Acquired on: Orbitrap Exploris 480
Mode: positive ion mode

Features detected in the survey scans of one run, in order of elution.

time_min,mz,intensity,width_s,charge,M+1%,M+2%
0.62,451.283,2.7e4,9,-,-,-
0.62,482.862,2.4e4,9,-,-,-
0.62,467.277,2.3e4,4,-,-,-
0.62,468.052,2.2e4,9,-,-,-
0.62,476.849,2.2e4,7,-,-,-
0.62,496.979,2.1e4,9,-,-,-
0.62,464.231,2.0e4,8,-,-,-
0.62,454.339,1.8e4,4,-,-,-
0.63,496.420,7.7e4,9,1,28,-
0.63,475.255,7.4e4,9,1,26,-
0.63,496.384,7.4e4,9,-,-,-
0.63,477.359,4.3e4,6,-,-,-
0.63,475.848,3.4e4,9,-,-,-
0.63,463.953,3.1e4,9,-,-,-
0.63,494.498,2.9e4,6,-,-,-
0.63,467.444,2.7e4,9,-,-,-
0.63,477.282,2.6e4,9,-,-,-
0.63,456.404,2.4e4,9,-,-,-
0.63,490.461,2.4e4,9,-,-,-
0.63,495.476,2.4e4,9,-,-,-
0.63,492.264,2.2e4,9,-,-,-
0.63,491.445,1.9e4,6,-,-,-
0.63,459.252,1.9e4,7,-,-,-
0.64,479.332,5.2e4,9,-,-,-
0.64,496.220,5.1e4,9,-,-,-
0.64,470.368,4.5e4,9,-,-,-
0.64,452.395,4.3e4,9,-,-,-
0.64,451.200,4.2e4,9,-,-,-
0.64,461.176,3.8e4,8,-,-,-
0.64,477.335,3.8e4,9,-,-,-
0.64,485.254,3.3e4,9,-,-,-
0.64,466.317,3.0e4,9,-,-,-
0.64,479.446,2.6e4,8,-,-,-
0.64,499.287,2.4e4,9,-,-,-
0.65,471.330,6.4e4,9,-,-,-
0.65,451.451,5.5e4,9,-,-,-
0.65,468.301,5.5e4,6,-,-,-
0.65,452.233,4.4e4,9,-,-,-
0.65,493.279,4.2e4,9,-,-,-
0.65,452.483,4.0e4,9,-,-,-
0.65,478.324,3.6e4,9,-,-,-
0.65,470.210,3.5e4,9,-,-,-
0.65,471.181,3.5e4,9,-,-,-
0.65,457.184,2.9e4,9,-,-,-
0.65,450.274,2.9e4,8,-,-,-
0.65,496.244,2.8e4,9,-,-,-
0.65,482.453,2.4e4,9,-,-,-
0.65,481.883,2.2e4,9,-,-,-
0.65,472.454,2.1e4,9,-,-,-
0.65,493.946,2.1e4,7,-,-,-
0.65,491.168,2.0e4,7,-,-,-
0.67,495.898,7.1e4,9,1,32,-
0.67,481.346,6.3e4,9,-,-,-
0.67,461.251,5.4e4,9,-,-,-
0.67,460.166,4.9e4,9,-,-,-
0.67,491.296,4.7e4,9,-,-,-
0.67,474.872,3.8e4,8,-,-,-
0.67,469.293,3.7e4,9,-,-,-
0.67,490.236,3.5e4,9,-,-,-
0.67,471.897,3.3e4,9,-,-,-
0.67,483.221,3.0e4,9,-,-,-
0.67,483.292,2.9e4,9,-,-,-
0.67,488.212,2.7e4,9,-,-,-
0.67,499.396,2.6e4,9,-,-,-
0.67,494.241,2.4e4,5,-,-,-
0.67,466.191,1.9e4,8,-,-,-
0.68,466.395,7.7e4,9,-,-,-
0.68,493.498,6.9e4,9,-,-,-
0.68,466.353,6.4e4,9,-,-,-
0.68,461.396,6.0e4,9,-,-,-
0.68,471.200,6.0e4,9,-,-,-
0.68,481.191,5.6e4,9,-,-,-
0.68,479.408,5.4e4,9,-,-,-
0.68,491.861,5.3e4,9,2,39,-
0.68,489.392,5.2e4,9,-,-,-
0.68,491.233,5.0e4,9,-,-,-
0.68,454.426,4.2e4,9,-,-,-
0.68,467.903,3.5e4,9,-,-,-
0.68,460.289,3.4e4,9,-,-,-
0.68,486.263,3.2e4,9,-,-,-
0.68,496.509,2.8e4,9,-,-,-
0.68,458.332,2.8e4,9,-,-,-
0.68,493.461,2.6e4,9,-,-,-
0.68,483.345,2.6e4,9,-,-,-
0.68,458.373,2.5e4,5,-,-,-
0.68,496.942,2.2e4,7,-,-,-
0.68,484.221,1.9e4,5,-,-,-
0.68,493.982,1.7e4,7,-,-,-
0.69,480.549,7.5e4,9,1,44,-
0.69,456.319,6.7e4,9,-,-,-
0.69,453.393,6.6e4,9,-,-,-
0.69,466.220,6.3e4,9,-,-,-
0.69,490.289,6.2e4,9,-,-,-
0.69,474.275,5.4e4,9,-,-,-
0.69,451.247,5.4e4,9,-,-,-
0.69,485.304,4.4e4,9,-,-,-
0.69,466.284,4.3e4,9,-,-,-
0.69,463.015,4.0e4,9,-,-,-
0.69,472.335,4.0e4,9,-,-,-
0.69,489.189,3.9e4,9,-,-,-
0.69,490.342,3.5e4,9,-,-,-
0.69,458.472,3.5e4,9,-,-,-
0.69,460.416,3.3e4,9,-,-,-
0.69,482.245,3.1e4,9,-,-,-
0.69,496.465,2.7e4,9,-,-,-
0.69,452.303,2.5e4,9,-,-,-
0.69,469.258,2.5e4,4,-,-,-
0.69,450.215,2.5e4,6,-,-,-
0.69,489.056,2.5e4,9,-,-,-
0.69,455.753,1.5e4,8,-,-,-
0.76,513.295,4.2e4,9,-,-,-
0.76,500.400,3.7e4,6,-,-,-
0.78,533.369,4.1e4,4,-,-,-
0.80,509.432,6.1e4,9,-,-,-
0.80,540.242,5.1e4,9,3,72,-
0.80,522.496,4.1e4,8,-,-,-
0.80,525.394,3.6e4,5,-,-,-
0.81,503.353,4.2e4,6,-,-,-
0.81,549.267,2.9e4,5,-,-,-
0.82,523.451,7.7e4,6,-,-,-
0.82,523.380,6.4e4,4,-,-,-
0.82,538.378,3.4e4,4,-,-,-
0.83,515.242,5.2e4,9,-,-,-
0.83,505.268,4.6e4,5,-,-,-
0.83,527.522,4.1e4,6,-,-,-
0.83,542.405,3.9e4,4,-,-,-
0.84,519.475,6.8e4,7,-,-,-
0.84,536.401,5.8e4,4,-,-,-
0.84,541.286,3.9e4,4,-,-,-
0.90,579.373,7.4e4,9,-,-,-
0.90,566.442,7.1e4,6,-,-,-
0.92,565.363,7.7e4,6,-,-,-
0.92,576.318,5.7e4,7,-,-,-
0.93,559.057,5.4e4,4,-,-,-
0.94,554.393,7.6e4,9,-,-,-
0.94,570.441,7.4e4,5,-,-,-
0.94,576.415,5.8e4,4,-,-,-
1.01,564.536,7.5e4,9,-,-,-
1.01,563.428,7.1e4,4,-,-,-
1.02,550.599,6.6e4,4,-,-,-
2.10,931.117,7.0e4,7,-,-,-
2.13,915.397,6.6e4,6,-,-,-
2.15,927.074,6.6e4,4,-,-,-
2.15,940.546,6.3e4,7,-,-,-
2.16,917.114,7.4e4,5,-,-,-
2.22,985.121,4.3e4,5,-,-,-
2.22,969.270,3.2e4,4,-,-,-
2.22,960.108,3.0e4,4,-,-,-
2.22,995.956,2.4e4,6,-,-,-
2.23,986.366,6.3e4,8,-,-,-
2.23,950.262,6.3e4,9,-,-,-
2.23,975.609,4.2e4,9,-,-,-
2.25,983.996,7.7e4,5,-,-,-
2.25,978.669,7.5e4,9,-,-,-
2.25,973.021,5.8e4,9,-,-,-
2.25,982.070,5.8e4,8,-,-,-
2.25,997.748,5.3e4,6,-,-,-
2.25,986.990,4.5e4,5,-,-,-
2.25,990.011,3.9e4,7,-,-,-
2.25,989.214,3.0e4,8,-,-,-
2.26,970.145,7.4e4,6,-,-,-
2.26,975.300,4.1e4,6,-,-,-
2.26,966.542,3.6e4,6,-,-,-
2.26,957.376,2.3e4,3,-,-,-
2.27,999.542,7.3e4,9,-,-,-
2.27,990.309,6.7e4,9,-,-,-
2.27,952.243,4.9e4,4,-,-,-
2.27,960.058,4.0e4,9,-,-,-
2.27,975.505,3.8e4,9,-,-,-
2.28,979.751,7.3e4,9,-,-,-
2.28,962.171,6.1e4,9,-,-,-
2.28,997.148,6.1e4,9,-,-,-
2.28,968.150,5.4e4,6,2,106,-
2.28,953.981,5.4e4,9,-,-,-
2.28,998.297,4.9e4,7,-,-,-
2.28,964.157,4.6e4,9,-,-,-
2.28,967.992,4.0e4,7,-,-,-
2.28,980.145,3.9e4,6,-,-,-
2.28,990.849,3.8e4,9,-,-,-
2.28,968.311,3.6e4,6,3,158,-
2.28,950.002,2.7e4,9,-,-,-
2.29,996.091,7.8e4,8,-,-,-
2.29,995.029,6.8e4,6,2,65,-
2.29,955.252,6.1e4,9,-,-,-
2.29,980.804,5.9e4,7,-,-,-
2.29,953.139,5.4e4,4,-,-,-
2.31,967.623,7.7e4,9,-,-,-
2.31,994.326,6.9e4,9,-,-,-
2.31,994.950,6.2e4,6,-,-,-
2.31,979.498,6.0e4,6,-,-,-
2.31,991.316,5.1e4,4,-,-,-
2.31,981.947,4.4e4,4,-,-,-
2.31,991.612,4.3e4,9,-,-,-
2.31,988.295,3.5e4,7,-,-,-
2.32,962.648,6.9e4,9,-,-,-
2.32,988.456,6.8e4,9,-,-,-
2.32,950.373,5.5e4,4,-,-,-
2.32,983.781,5.4e4,4,-,-,-
2.32,953.009,5.3e4,9,-,-,-
2.32,990.512,4.7e4,7,-,-,-
